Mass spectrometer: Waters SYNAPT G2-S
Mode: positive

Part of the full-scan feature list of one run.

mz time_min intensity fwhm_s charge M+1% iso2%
282.282 13.12 3.0e2 3 - - -
819.649 13.12 2.8e2 2 - - -
814.592 13.12 2.3e2 2 - - -
268.266 13.13 4.9e2 3 - - -
551.504 13.13 3.8e2 6 - - -
204.087 13.13 3.2e2 9 - - -
913.724 13.13 3.1e2 2 - - -
817.590 13.13 2.9e2 3 - - -
781.592 13.13 2.9e2 3 - - -
495.392 13.13 2.7e2 2 - - -
761.594 13.14 5.1e2 9 1 71 -
399.324 13.14 3.4e2 3 - - -
843.593 13.14 3.3e2 5 - - -
912.746 13.14 3.3e2 8 - - -
955.724 13.14 3.3e2 3 - - -
551.325 13.14 3.1e2 3 - - -
885.703 13.14 2.9e2 4 - - -
297.241 13.14 2.9e2 5 - - -
792.562 13.14 2.8e2 8 - - -
404.327 13.14 2.8e2 2 - - -
413.323 13.14 2.4e2 3 - - -
787.595 13.14 5.4e2 10 - - -
793.675 13.14 5.3e2 10 - - -
604.534 13.14 5.2e2 3 - - -
929.753 13.14 5.0e2 2 - - -
465.355 13.14 4.6e2 1 - - -
945.726 13.14 3.8e2 2 - - -
772.611 13.15 4.2e2 9 - - -
576.508 13.15 2.8e2 9 - - -
827.630 13.15 2.8e2 7 - - -
228.233 13.15 2.6e2 5 - - -
599.503 13.15 4.6e2 3 - - -
614.486 13.15 4.0e2 3 - - -
615.490 13.15 3.7e2 4 - - -
631.492 13.15 3.7e2 20 - - -
716.552 13.15 3.3e2 15 - - -
945.716 13.15 3.2e2 11 - - -
494.392 13.15 2.8e2 3 - - -
721.506 13.15 2.6e2 13 - - -
956.760 13.15 2.5e2 1 - - -
926.684 13.15 3.5e2 3 - - -
881.691 13.15 2.5e2 4 - - -
951.720 13.15 2.5e2 4 - - -
804.606 13.15 2.4e2 2 - - -
910.547 13.15 2.3e2 3 - - -
887.553 13.16 5.5e2 4 - - -
913.742 13.16 4.9e2 9 - - -
812.534 13.16 4.0e2 2 - - -
452.397 13.16 3.0e2 4 - - -
686.549 13.16 2.6e2 4 - - -
526.431 13.16 5.5e2 2 - - -
513.375 13.16 4.1e2 9 - - -
187.145 13.16 3.9e2 6 - - -
589.481 13.16 3.9e2 7 1 56 -
764.640 13.16 3.5e2 3 - - -
605.477 13.16 3.4e2 12 - - -
938.753 13.16 3.2e2 10 - - -
605.598 13.16 3.2e2 2 - - -
633.331 13.16 3.1e2 10 - - -
1157.793 13.16 2.8e2 1 - - -
732.545 13.16 2.8e2 4 - - -
343.230 13.16 2.7e2 2 - - -
495.385 13.16 2.3e2 2 - - -
441.294 13.17 4.4e2 4 - - -
575.498 13.17 3.5e2 2 - - -
639.495 13.17 3.4e2 9 - - -
794.667 13.17 3.0e2 4 - - -
910.705 13.17 2.8e2 2 - - -
343.297 13.17 4.6e2 6 - - -
787.575 13.17 4.3e2 8 1 59 -
801.588 13.17 2.6e2 1 - - -
985.731 13.17 2.4e2 2 - - -
333.333 13.18 4.8e2 2 - - -
954.743 13.18 4.4e2 2 - - -
760.575 13.18 4.1e2 6 - - -
959.713 13.18 3.5e2 2 - - -
798.630 13.18 3.2e2 11 - - -
926.692 13.18 2.8e2 7 - - -
840.571 13.18 2.8e2 5 - - -
623.296 13.18 5.4e2 3 - - -
941.712 13.18 5.0e2 3 - - -
656.567 13.18 4.3e2 7 - - -
469.390 13.18 3.8e2 5 - - -
474.401 13.18 3.6e2 5 - - -
613.354 13.18 3.4e2 3 - - -
743.943 13.18 2.6e2 2 2 92 -
952.742 13.18 2.5e2 5 - - -
839.602 13.18 2.4e2 3 - - -
615.497 13.19 4.9e2 5 - - -
901.694 13.19 4.1e2 2 - - -
887.727 13.19 3.7e2 4 - - -
513.419 13.19 3.4e2 5 - - -
138.056 13.19 3.2e2 12 - - -
339.289 13.19 3.0e2 8 - - -
943.688 13.19 3.0e2 1 - - -
419.316 13.19 2.6e2 2 - - -
819.578 13.19 2.6e2 2 - - -
819.643 13.19 2.5e2 2 - - -
365.281 13.19 4.9e2 4 - - -
496.422 13.19 4.7e2 9 - - -
955.721 13.19 4.5e2 6 - - -
794.688 13.19 3.1e2 2 - - -
888.569 13.19 2.9e2 3 - - -
959.723 13.19 2.9e2 2 - - -
502.375 13.19 2.5e2 3 - - -
279.234 13.19 3.9e2 7 - - -
658.517 13.19 2.9e2 3 - - -
844.615 13.19 2.4e2 1 - - -
774.596 13.20 4.5e2 5 1 42 -
640.625 13.20 4.1e2 9 - - -
629.554 13.20 3.8e2 2 - - -
931.743 13.20 3.7e2 4 - - -
399.252 13.20 3.4e2 3 - - -
457.347 13.20 3.2e2 5 - - -
923.700 13.20 3.5e2 1 - - -
133.086 13.20 3.4e2 5 - - -
452.391 13.20 2.3e2 5 - - -
579.325 13.20 5.0e2 6 - - -
393.296 13.20 3.7e2 5 - - -
367.337 13.20 3.4e2 6 - - -
416.374 13.20 2.4e2 2 - - -
268.264 13.21 5.4e2 15 - - -
151.097 13.21 4.7e2 4 - - -
496.417 13.21 4.5e2 3 - - -
597.334 13.21 3.4e2 5 - - -
628.545 13.21 3.1e2 3 - - -
939.684 13.21 3.1e2 9 - - -
613.349 13.21 2.8e2 2 - - -
913.723 13.21 2.7e2 1 - - -
469.394 13.21 2.7e2 2 - - -
777.578 13.21 2.6e2 3 - - -
787.585 13.21 5.3e2 2 - - -
768.664 13.21 4.9e2 5 - - -
124.087 13.21 4.9e2 9 - - -
783.577 13.21 4.6e2 6 - - -
604.538 13.21 4.4e2 11 - - -
792.564 13.21 4.3e2 4 - - -
1157.811 13.21 3.6e2 3 - - -
435.370 13.21 3.1e2 5 - - -
124.965 13.21 2.9e2 6 - - -
935.734 13.21 2.8e2 2 - - -
601.519 13.21 2.8e2 7 - - -
326.378 13.22 4.0e2 7 - - -
769.593 13.22 2.7e2 5 - - -
627.535 13.23 5.5e2 6 - - -
883.698 13.23 5.0e2 3 - - -
928.735 13.23 4.9e2 6 - - -
812.545 13.23 4.4e2 3 - - -
817.585 13.23 4.0e2 3 - - -
195.123 13.23 3.7e2 3 - - -
421.351 13.23 2.8e2 3 - - -
989.705 13.23 2.4e2 3 - - -
345.245 13.23 2.4e2 2 - - -
333.333 13.23 5.4e2 3 - - -
453.358 13.23 3.3e2 4 - - -
385.292 13.23 5.6e2 13 - - -
413.269 13.23 3.9e2 2 - - -
171.149 13.23 3.9e2 6 - - -
89.061 13.23 3.9e2 3 - - -
644.489 13.23 3.6e2 3 - - -
494.393 13.23 3.5e2 8 - - -
907.692 13.23 3.3e2 4 - - -
505.386 13.23 3.0e2 2 - - -
776.569 13.23 2.6e2 6 - - -
969.713 13.23 2.5e2 5 - - -
429.317 13.24 4.3e2 3 - - -
887.574 13.24 4.0e2 2 - - -
819.640 13.24 3.4e2 2 1 65 -
951.727 13.24 3.0e2 2 - - -
606.611 13.24 2.9e2 4 - - -
399.248 13.24 2.7e2 4 - - -
955.741 13.24 5.1e2 6 1 63 -
943.716 13.24 4.1e2 4 - - -
385.298 13.24 3.8e2 4 - - -
491.372 13.24 3.5e2 9 - - -
883.710 13.24 3.3e2 3 - - -
632.631 13.24 3.1e2 7 - - -
888.556 13.24 2.5e2 2 - - -
937.742 13.24 4.7e2 13 - - -
945.788 13.24 3.3e2 7 - - -
843.600 13.24 2.7e2 5 - - -
899.686 13.24 2.5e2 2 - - -
780.674 13.25 2.7e2 2 - - -
393.308 13.26 4.4e2 2 - - -
819.652 13.26 3.2e2 6 - - -
788.585 13.26 2.9e2 5 - - -
784.575 13.26 2.3e2 3 - - -
405.362 13.26 3.8e2 2 - - -
945.737 13.26 2.8e2 1 - - -
424.363 13.27 4.7e2 15 - - -
313.275 13.27 3.9e2 8 - - -
329.318 13.27 3.5e2 4 - - -
953.742 13.27 3.2e2 3 - - -
941.680 13.27 3.0e2 1 - - -
228.232 13.27 2.7e2 8 - - -
469.391 13.27 2.6e2 2 - - -
807.613 13.27 2.4e2 2 - - -
540.447 13.27 4.7e2 7 - - -
801.584 13.27 4.1e2 3 - - -
853.653 13.27 3.4e2 5 - - -
